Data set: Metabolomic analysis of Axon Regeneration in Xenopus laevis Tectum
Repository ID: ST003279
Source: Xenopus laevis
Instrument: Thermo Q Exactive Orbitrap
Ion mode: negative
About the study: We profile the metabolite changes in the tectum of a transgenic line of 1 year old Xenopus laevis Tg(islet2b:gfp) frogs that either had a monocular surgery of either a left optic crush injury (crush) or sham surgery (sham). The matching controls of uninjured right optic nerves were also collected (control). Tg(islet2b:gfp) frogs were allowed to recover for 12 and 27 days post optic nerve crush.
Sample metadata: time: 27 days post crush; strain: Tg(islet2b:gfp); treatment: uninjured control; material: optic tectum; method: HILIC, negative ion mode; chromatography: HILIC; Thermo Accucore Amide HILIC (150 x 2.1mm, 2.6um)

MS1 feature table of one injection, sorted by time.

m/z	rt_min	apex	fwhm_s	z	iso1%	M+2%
134.8639	12.02	5.4e4	7	-	-	-
235.0836	12.02	5.3e4	8	1	11	-
187.8605	12.02	5.1e4	6	-	-	-
134.8649	12.02	3.8e4	5	-	-	-
189.8576	12.02	3.8e4	4	-	-	-
210.0614	12.02	3.3e4	8	-	-	-
161.8416	12.02	3.0e4	8	-	-	-
166.8324	12.02	3.0e4	7	-	-	-
84.9499	12.02	2.9e4	9	-	-	-
255.8222	12.02	2.6e4	8	-	-	-
257.8193	12.02	2.4e4	9	-	-	-
286.0812	12.02	1.2e4	6	-	-	-
136.8610	12.02	9.6e3	6	-	-	-
259.8164	12.02	9.6e3	6	-	-	-
219.8551	12.02	8.7e3	7	-	-	-
221.8522	12.02	8.2e3	7	-	-	-
200.1189	12.02	7.4e3	6	-	-	-
186.1031	12.02	7.3e3	9	-	-	-
155.8733	12.02	7.0e3	8	-	-	-
381.1604	12.02	6.8e3	7	-	-	-
170.8325	12.02	5.7e3	8	-	-	-
119.9459	12.02	5.4e3	7	-	-	-
142.9089	12.02	5.3e3	8	-	-	-
167.9310	12.02	5.0e3	12	-	-	-
258.9162	12.02	4.2e3	14	-	-	-
190.8940	12.02	4.2e3	15	-	-	-
158.9778	12.02	4.1e3	5	-	-	-
154.8977	12.02	4.0e3	15	-	-	-
173.0844	12.02	3.8e3	13	-	-	-
194.9148	12.02	3.8e3	9	-	-	-
256.9195	12.02	3.5e3	18	-	-	-
185.8651	12.02	3.2e3	10	-	-	-
203.7988	12.02	3.0e3	6	-	-	-
270.0655	12.02	3.0e3	12	-	-	-
236.0960	12.02	2.7e3	12	-	-	-
244.9854	12.03	4.8e3	37	-	-	-
80.9736	12.05	5.5e4	5	-	-	-
105.0182	12.05	3.3e4	5	-	-	-
144.9909	12.05	2.8e3	25	-	-	-
134.8641	12.12	6.0e4	7	-	-	-
166.8325	12.12	4.0e4	4	-	-	-
174.9555	12.12	3.2e4	5	-	-	-
180.9725	12.12	2.9e4	10	-	-	-
163.8388	12.12	2.6e4	4	-	-	-
80.9736	12.12	2.5e4	3	-	-	-
170.8702	12.12	2.3e4	6	-	-	-
127.0003	12.12	2.2e4	5	-	-	-
128.9586	12.12	1.8e4	4	-	-	-
204.9437	12.12	1.7e4	7	-	-	-
219.8551	12.12	1.6e4	4	-	-	-
221.8522	12.12	1.4e4	5	-	-	-
193.8151	12.12	1.3e4	5	-	-	-
172.8672	12.12	1.2e4	5	-	-	-
248.9607	12.12	1.2e4	4	-	-	-
136.8610	12.12	1.0e4	4	-	-	-
259.8165	12.12	9.6e3	5	-	-	-
184.8860	12.12	9.2e3	7	-	-	-
135.9700	12.12	9.2e3	5	-	-	-
140.9119	12.12	8.6e3	6	-	-	-
186.1031	12.12	7.3e3	5	-	-	-
102.9556	12.12	6.7e3	9	-	-	-
188.8969	12.12	5.8e3	4	-	-	-
211.0648	12.12	4.9e3	6	-	-	-
262.9763	12.12	4.8e3	9	-	-	-
138.8592	12.12	4.3e3	9	-	-	-
250.1119	12.12	4.3e3	7	-	-	-
206.9443	12.12	4.2e3	7	-	-	-
248.8871	12.12	4.0e3	13	-	-	-
134.8639	12.16	3.3e4	4	-	-	-
82.9707	12.21	5.0e4	3	-	-	-
187.8605	12.21	4.5e4	5	-	-	-
128.9586	12.21	2.4e4	4	-	-	-
119.0339	12.21	2.0e4	5	-	-	-
188.9712	12.21	1.8e4	6	-	-	-
190.9280	12.21	1.6e4	6	-	-	-
94.9893	12.21	1.6e4	6	-	-	-
107.9927	12.21	1.6e4	4	-	-	-
204.9437	12.21	1.4e4	6	-	-	-
158.9902	12.21	1.4e4	10	-	-	-
172.8672	12.21	1.1e4	5	-	-	-
92.9268	12.21	1.1e4	4	-	-	-
184.8859	12.21	7.7e3	6	-	-	-
242.9435	12.21	6.4e3	6	-	-	-
202.9870	12.21	4.6e3	21	-	-	-
160.8377	12.21	4.6e3	10	-	-	-
158.9778	12.21	4.3e3	6	-	-	-
256.9593	12.21	3.6e3	8	-	-	-
130.9556	12.21	3.4e3	5	-	-	-
286.0812	12.30	1.9e4	13	-	-	-
84.9499	12.33	2.4e4	6	-	-	-
190.8940	12.33	5.4e3	14	-	-	-
168.9120	12.33	3.5e3	16	-	-	-
92.0058	12.38	4.7e4	6	-	-	-
82.9707	12.38	4.4e4	5	-	-	-
119.0339	12.38	2.4e4	6	-	-	-
107.9927	12.38	1.8e4	6	-	-	-
127.0002	12.38	1.7e4	6	-	-	-
94.9894	12.38	1.5e4	5	-	-	-
92.9268	12.38	1.5e4	7	-	-	-
80.9731	12.38	3.3e3	6	-	-	-
129.9748	12.40	7.7e3	7	-	-	-
68.9944	12.40	2.9e3	14	-	-	-
189.8576	12.42	6.0e4	5	-	-	-
166.8324	12.42	5.1e4	5	-	-	-
219.8551	12.42	4.4e4	4	-	-	-
193.8151	12.42	4.2e4	4	-	-	-
136.8621	12.42	3.7e4	4	-	-	-
180.9724	12.42	3.6e4	5	-	-	-
174.9555	12.42	3.3e4	4	-	-	-
205.8393	12.42	3.2e4	5	-	-	-
170.8702	12.42	2.7e4	4	-	-	-
190.9279	12.42	2.4e4	5	-	-	-
188.9712	12.42	2.3e4	5	-	-	-
381.1605	12.42	2.1e4	4	1	26	21
248.9606	12.42	2.1e4	4	-	-	-
93.0067	12.42	2.1e4	6	-	-	-
204.9437	12.42	2.0e4	5	-	-	-
200.1189	12.42	1.8e4	4	1	10	-
135.9700	12.42	1.5e4	5	-	-	-
214.1347	12.42	1.4e4	5	1	17	-
186.1031	12.42	1.4e4	6	1	19	-
172.8672	12.42	1.4e4	5	-	-	-
136.8610	12.42	1.4e4	6	-	-	-
180.8990	12.42	1.2e4	8	-	-	-
159.8444	12.42	1.2e4	5	-	-	-
148.0065	12.42	1.2e4	5	-	-	-
155.8733	12.42	1.2e4	5	-	-	-
209.8334	12.42	1.1e4	7	-	-	-
119.9459	12.42	1.1e4	5	-	-	-
170.9435	12.42	1.1e4	6	-	-	-
162.8346	12.42	1.1e4	7	-	-	-
184.8859	12.42	1.0e4	6	-	-	-
194.9882	12.42	9.8e3	6	-	-	-
94.9239	12.42	9.4e3	6	-	-	-
173.0844	12.42	9.0e3	5	-	-	-
140.9851	12.42	8.5e3	3	-	-	-
137.0082	12.42	8.1e3	5	-	-	-
105.9593	12.42	7.9e3	6	-	-	-
236.0960	12.42	7.8e3	5	-	-	-
150.9407	12.42	7.6e3	5	-	-	-
202.9870	12.42	7.5e3	3	-	-	-
142.9089	12.42	7.3e3	14	-	-	-
330.9639	12.42	7.2e3	5	-	-	-
242.9436	12.42	7.0e3	5	-	-	-
316.9482	12.42	6.8e3	5	-	-	-
186.8830	12.42	6.8e3	5	-	-	-
222.0801	12.42	6.8e3	5	-	-	-
298.0967	12.42	6.2e3	5	-	-	-
238.9317	12.42	6.1e3	8	-	-	-
194.9148	12.42	6.1e3	5	-	-	-
203.9468	12.42	5.8e3	5	-	-	-
789.5174	12.42	5.3e3	6	-	-	-
138.8592	12.42	5.1e3	6	-	-	-
172.9406	12.42	5.0e3	3	-	-	-
206.0125	12.42	4.8e3	8	-	-	-
87.7245	12.42	4.6e3	6	-	-	-
87.7251	12.42	4.6e3	8	-	-	-
284.0811	12.42	4.5e3	5	-	-	-
116.9274	12.42	4.5e3	24	-	-	-
88.0028	12.42	4.5e3	8	-	-	-
123.9010	12.42	4.4e3	5	-	-	-
196.9465	12.42	4.2e3	7	-	-	-
179.9021	12.42	4.2e3	6	-	-	-
344.9794	12.42	4.1e3	10	-	-	-
218.9596	12.42	4.1e3	6	-	-	-
993.4160	12.42	4.1e3	4	-	-	-
256.9594	12.42	4.1e3	5	-	-	-
172.9935	12.42	4.0e3	5	-	-	-
157.8710	12.42	4.0e3	6	-	-	-
232.9146	12.42	3.9e3	6	-	-	-
169.8732	12.42	3.7e3	7	-	-	-
182.8961	12.42	3.6e3	8	-	-	-
250.1118	12.42	3.5e3	7	-	-	-
231.9317	12.42	3.4e3	6	-	-	-
91.8757	12.42	3.4e3	7	-	-	-
391.1893	12.42	3.3e3	17	-	-	-
152.8829	12.42	3.1e3	8	-	-	-
246.1248	12.42	3.1e3	8	-	-	-
162.9021	12.42	3.1e3	6	-	-	-
156.0559	12.42	2.7e3	19	-	-	-
221.8522	12.44	4.0e4	5	-	-	-
207.8364	12.44	3.9e4	5	-	-	-
259.8165	12.44	3.0e4	7	-	-	-
286.0812	12.44	2.7e4	6	1	13	-
140.9118	12.44	1.4e4	9	-	-	-
158.9903	12.44	1.4e4	14	-	-	-
188.8969	12.44	1.2e4	6	-	-	-
223.8493	12.44	1.2e4	15	-	-	-
203.7987	12.44	8.7e3	5	-	-	-
167.9310	12.44	8.5e3	5	-	-	-
228.9940	12.44	7.8e3	6	-	-	-
262.9764	12.44	7.0e3	16	-	-	-
182.0220	12.44	5.6e3	13	-	-	-
212.9789	12.44	5.6e3	10	-	-	-
421.2272	12.44	4.7e3	14	-	-	-
169.9281	12.44	3.9e3	8	-	-	-
162.9816	12.44	3.8e3	6	-	-	-
87.7258	12.44	3.5e3	6	-	-	-
126.9349	12.44	3.3e3	17	-	-	-
238.0930	12.44	3.3e3	10	-	-	-
256.9195	12.44	3.1e3	13	-	-	-
182.9880	12.44	3.0e3	9	-	-	-
91.8759	12.45	3.2e3	6	-	-	-
87.7235	12.45	3.2e3	9	-	-	-
992.5064	12.45	2.7e3	12	-	-	-
105.0182	12.50	3.6e4	4	-	-	-
80.9736	12.54	5.9e4	4	-	-	-
187.8605	12.54	4.0e4	5	-	-	-
158.8459	12.54	3.7e4	5	-	-	-
221.8522	12.54	3.7e4	9	-	-	-
219.8551	12.54	3.6e4	5	-	-	-
193.8151	12.54	3.5e4	5	-	-	-
180.9725	12.54	2.4e4	5	-	-	-
82.9707	12.54	2.4e4	4	-	-	-
92.0058	12.54	2.1e4	5	-	-	-
248.9606	12.54	1.6e4	5	-	-	-
127.0003	12.54	1.4e4	5	-	-	-
257.0530	12.54	1.2e4	15	-	-	-
381.1606	12.54	1.2e4	6	-	-	-
140.9118	12.54	6.4e3	14	-	-	-
177.8442	12.54	5.8e3	12	-	-	-
80.9736	12.61	6.1e4	4	-	-	-
193.8151	12.61	2.8e4	4	-	-	-
180.9725	12.61	2.2e4	8	-	-	-
187.8605	12.61	1.9e4	4	-	-	-
136.8621	12.61	1.7e4	8	-	-	-
119.0339	12.61	1.5e4	8	-	-	-
127.0002	12.61	1.4e4	4	-	-	-
158.9902	12.61	1.0e4	8	-	-	-
248.9606	12.61	1.0e4	8	-	-	-
136.8610	12.61	5.5e3	10	-	-	-
219.8551	12.63	3.3e4	8	-	-	-
218.0933	12.64	5.6e4	8	-	-	-
92.9268	12.64	1.7e4	4	-	-	-
128.9586	12.64	1.7e4	8	-	-	-
107.9927	12.64	1.2e4	5	-	-	-
94.9239	12.64	1.0e4	6	-	-	-
94.9893	12.64	7.3e3	5	-	-	-
253.8271	12.64	5.8e3	12	-	-	-
179.8413	12.64	4.6e3	6	-	-	-
164.8381	12.64	4.2e3	12	-	-	-
256.8221	12.64	3.9e3	14	-	-	-
130.9556	12.64	3.9e3	7	-	-	-
88.0028	12.64	3.8e3	13	-	-	-
116.0028	12.64	3.1e3	9	-	-	-
467.7159	12.64	3.1e3	7	-	-	-
134.8936	12.66	4.4e3	9	-	-	-
201.8016	12.68	6.2e4	8	-	-	-
132.8669	12.68	5.7e4	8	-	-	-
210.0614	12.68	3.9e4	8	1	12	-
258.0467	12.68	3.2e4	8	-	-	-
205.8393	12.68	2.7e4	8	-	-	-
207.8364	12.68	2.5e4	8	-	-	-
439.6846	12.68	1.7e4	7	-	-	-
441.6817	12.68	1.5e4	5	-	-	-
187.8604	12.68	1.5e4	3	-	-	-
443.6787	12.68	8.8e3	5	-	-	-
214.1347	12.68	7.4e3	8	1	16	-
437.6876	12.68	7.4e3	7	-	-	-
135.9700	12.68	7.3e3	4	-	-	-
164.9266	12.68	5.3e3	5	-	-	-
258.8192	12.68	5.2e3	5	-	-	-
250.1118	12.68	3.4e3	15	-	-	-
188.8970	12.70	9.0e3	16	-	-	-
193.8150	12.77	7.5e3	5	-	-	-
134.8937	12.82	1.1e4	3	-	-	-
166.9148	12.82	9.2e3	5	-	-	-
168.9119	12.82	4.4e3	5	-	-	-
230.0072	12.82	3.5e3	8	-	-	-
169.8329	12.82	3.2e3	8	-	-	-
256.9195	12.82	3.0e3	14	-	-	-
240.0047	12.82	2.7e3	12	-	-	-
155.8648	12.82	2.6e3	13	-	-	-
210.0614	12.84	5.3e4	9	1	11	-
235.0836	12.84	5.3e4	8	1	10	-
218.0933	12.84	5.2e4	8	1	10	-
219.8551	12.84	4.8e4	8	-	-	-
193.8151	12.84	4.6e4	5	-	-	-
134.8639	12.84	4.5e4	6	-	-	-
259.8165	12.84	4.3e4	7	-	-	-
439.6846	12.84	2.7e4	7	-	-	-
441.6817	12.84	2.5e4	7	-	-	-
136.8621	12.84	2.0e4	9	-	-	-
158.8459	12.84	1.9e4	8	-	-	-
223.8493	12.84	1.8e4	4	-	-	-
105.0182	12.84	1.7e4	3	-	-	-
443.6788	12.84	1.7e4	9	-	-	-
286.0813	12.84	1.4e4	7	-	-	-
381.1605	12.84	1.4e4	9	-	-	-
186.1032	12.84	1.2e4	9	1	11	-
159.8444	12.84	1.1e4	7	-	-	-
209.8335	12.84	1.1e4	7	-	-	-
128.9586	12.84	1.1e4	3	-	-	-
214.1347	12.84	1.1e4	9	-	-	-
200.1189	12.84	1.0e4	9	-	-	-
187.8605	12.84	1.0e4	9	-	-	-
203.7987	12.84	1.0e4	8	-	-	-
163.8386	12.84	1.0e4	4	-	-	-
140.9119	12.84	9.5e3	9	-	-	-
135.9700	12.84	9.4e3	9	-	-	-
148.0065	12.84	9.2e3	9	-	-	-
166.8325	12.84	8.8e3	12	-	-	-
119.9459	12.84	8.5e3	9	-	-	-
158.9902	12.84	8.5e3	10	-	-	-
182.0220	12.84	7.9e3	7	-	-	-
174.9555	12.84	7.5e3	9	-	-	-
119.0339	12.84	7.1e3	10	-	-	-
253.8270	12.84	6.9e3	9	-	-	-
142.9089	12.84	6.9e3	8	-	-	-
189.8575	12.84	6.7e3	5	-	-	-
177.8442	12.84	6.7e3	13	-	-	-
136.8610	12.84	6.2e3	10	-	-	-
167.9310	12.84	6.0e3	12	-	-	-
116.9274	12.84	5.7e3	9	-	-	-
228.9940	12.84	5.1e3	9	-	-	-
222.0801	12.84	5.0e3	8	-	-	-
173.0844	12.84	4.9e3	10	-	-	-
383.1576	12.84	4.9e3	8	-	-	-
206.0125	12.84	4.5e3	6	-	-	-
250.1118	12.84	4.3e3	8	-	-	-
102.9556	12.84	4.2e3	5	-	-	-
123.9011	12.84	3.9e3	8	-	-	-
155.8733	12.84	3.9e3	7	-	-	-
135.0749	12.84	3.8e3	7	-	-	-
236.0960	12.84	3.7e3	12	-	-	-
284.0811	12.84	3.6e3	4	-	-	-
116.0029	12.84	3.4e3	6	-	-	-
232.1091	12.84	3.4e3	9	-	-	-
138.8592	12.84	3.0e3	10	-	-	-
196.9466	12.84	2.9e3	10	-	-	-
270.0655	12.84	2.6e3	4	-	-	-
84.9499	12.87	2.8e4	4	-	-	-
92.0058	12.87	1.0e4	4	-	-	-
92.9268	12.87	7.0e3	7	-	-	-
194.9882	12.87	6.3e3	7	-	-	-
93.0067	12.87	4.7e3	8	-	-	-
170.8701	12.87	3.9e3	10	-	-	-
170.9436	12.87	3.9e3	9	-	-	-
188.9713	12.87	3.5e3	10	-	-	-
166.8343	12.87	3.4e3	8	-	-	-
113.9879	12.87	3.3e3	12	-	-	-
262.9764	12.87	3.2e3	9	-	-	-
238.9317	12.87	3.0e3	7	-	-	-
118.0000	12.87	2.9e3	7	-	-	-
146.9651	12.87	2.9e3	10	-	-	-
166.8358	12.87	2.9e3	6	-	-	-
180.9725	12.89	1.4e4	8	-	-	-
127.0002	12.89	1.2e4	6	-	-	-
248.9606	12.89	8.0e3	9	-	-	-
129.9748	12.89	5.0e3	8	-	-	-
134.8638	12.91	2.2e4	4	-	-	-
221.8522	12.92	4.7e4	9	-	-	-
207.8364	12.92	3.8e4	8	-	-	-
205.8393	12.92	3.7e4	8	-	-	-
209.0677	12.92	1.8e4	9	-	-	-
161.8415	12.92	1.4e4	8	-	-	-
162.8417	12.92	9.4e3	6	-	-	-
382.1639	12.92	2.9e3	14	-	-	-
153.8678	12.92	2.8e3	9	-	-	-
132.8668	12.94	1.1e4	7	-	-	-
190.8941	12.94	5.6e3	13	-	-	-
82.9529	13.03	5.6e4	7	-	-	-
257.8194	13.05	6.2e4	4	-	-	-
201.8016	13.05	6.1e4	6	-	-	-
256.0496	13.05	5.3e4	6	1	12	36
164.8356	13.05	3.8e4	5	-	-	-
134.8639	13.05	2.7e4	4	-	-	-
205.8393	13.05	2.3e4	7	-	-	-
259.8165	13.05	2.2e4	4	-	-	-
221.8522	13.05	2.1e4	6	-	-	-
219.8551	13.05	2.1e4	6	-	-	-
207.8364	13.05	2.0e4	9	-	-	-
134.8651	13.05	1.8e4	3	-	-	-
439.6846	13.05	1.5e4	7	-	-	-
441.6816	13.05	1.4e4	7	-	-	-
136.8621	13.05	1.2e4	5	-	-	-
196.8109	13.05	1.1e4	5	-	-	-
381.1605	13.05	1.0e4	8	-	-	-
248.9606	13.05	9.1e3	4	-	-	-
119.0338	13.05	9.0e3	4	-	-	-
158.8459	13.05	9.0e3	4	-	-	-
443.6786	13.05	8.4e3	7	-	-	-
437.6879	13.05	8.2e3	6	-	-	-
223.8493	13.05	8.1e3	6	-	-	-
161.8415	13.05	7.6e3	6	-	-	-
190.8941	13.05	6.5e3	8	-	-	-
159.8444	13.05	6.3e3	6	-	-	-
148.0065	13.05	6.0e3	6	-	-	-
214.1347	13.05	5.7e3	6	-	-	-
200.1189	13.05	5.3e3	10	-	-	-
203.7987	13.05	5.2e3	6	-	-	-
142.9089	13.05	5.2e3	5	-	-	-
469.7128	13.05	4.9e3	6	-	-	-
119.9459	13.05	4.6e3	6	-	-	-
256.8222	13.05	4.4e3	4	-	-	-
163.8386	13.05	4.1e3	6	-	-	-
182.0219	13.05	3.9e3	9	-	-	-
219.0966	13.05	3.8e3	8	-	-	-
136.8610	13.05	3.8e3	6	-	-	-
166.8325	13.05	3.2e3	4	-	-	-
